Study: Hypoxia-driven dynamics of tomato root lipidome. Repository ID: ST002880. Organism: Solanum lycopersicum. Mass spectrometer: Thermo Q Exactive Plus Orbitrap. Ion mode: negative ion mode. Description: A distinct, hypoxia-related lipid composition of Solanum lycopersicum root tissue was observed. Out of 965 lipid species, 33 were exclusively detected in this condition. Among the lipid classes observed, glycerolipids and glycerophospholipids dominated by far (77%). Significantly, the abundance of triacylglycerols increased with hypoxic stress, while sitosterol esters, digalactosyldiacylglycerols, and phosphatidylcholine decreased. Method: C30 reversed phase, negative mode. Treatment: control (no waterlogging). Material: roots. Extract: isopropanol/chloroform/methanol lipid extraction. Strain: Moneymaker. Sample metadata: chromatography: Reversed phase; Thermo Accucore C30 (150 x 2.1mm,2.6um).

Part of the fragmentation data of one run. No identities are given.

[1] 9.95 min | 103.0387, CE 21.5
**VS (70-100%)** 57.0331, 100.9245
**S (30-70%)** 103.0387
**M (10-30%)** 59.0487, 99.9241

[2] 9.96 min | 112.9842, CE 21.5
**VS (70-100%)** 68.9942
**W (0-10%)** 112.9842

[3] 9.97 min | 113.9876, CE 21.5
**VS (70-100%)** 68.9943, 69.9976
**S (30-70%)** 97.9298
**M (10-30%)** 113.9877
**W (0-10%)** 57.0331

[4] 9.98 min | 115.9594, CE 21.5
**VS (70-100%)** 99.9243
**W (0-10%)** 100.9250, 115.9603

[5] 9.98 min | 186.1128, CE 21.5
**VS (70-100%)** 186.1127
**S (30-70%)** 125.0959
**M (10-30%)** 71.0616, 142.8970, 158.8920
**W (0-10%)** 71.0566, 71.0650, 71.0683, 99.9248

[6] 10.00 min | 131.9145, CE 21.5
**VS (70-100%)** 115.9194
**W (0-10%)** 99.9245, 100.9322

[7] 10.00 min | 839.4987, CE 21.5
**VS (70-100%)** 839.4988
**W (0-10%)** 134.1610, 249.0994, 437.4084, 513.7286, 638.1057

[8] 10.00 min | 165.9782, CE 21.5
**VS (70-100%)** 165.9781
**W (0-10%)** 71.0341, 79.9250

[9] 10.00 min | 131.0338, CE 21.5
**VS (70-100%)** 113.9249
**S (30-70%)** 99.9243
**M (10-30%)** 87.0437
**W (0-10%)** 85.0643, 98.0879, 98.9375, 114.8605, 131.0334

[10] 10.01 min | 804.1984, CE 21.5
**VS (70-100%)** 165.0399
**S (30-70%)** 223.0278, 239.0588
**M (10-30%)** 91.0207, 166.0407, 219.2286, 224.0287, 240.0600
**W (0-10%)** 149.0083, 201.0683, 389.7050, 487.8210, 750.7545

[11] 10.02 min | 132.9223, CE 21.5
**VS (70-100%)** 115.9194
**M (10-30%)** 100.9322, 132.9222
**W (0-10%)** 116.9197

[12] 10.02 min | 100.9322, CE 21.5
**VS (70-100%)** 100.9322
**W (0-10%)** 83.9293
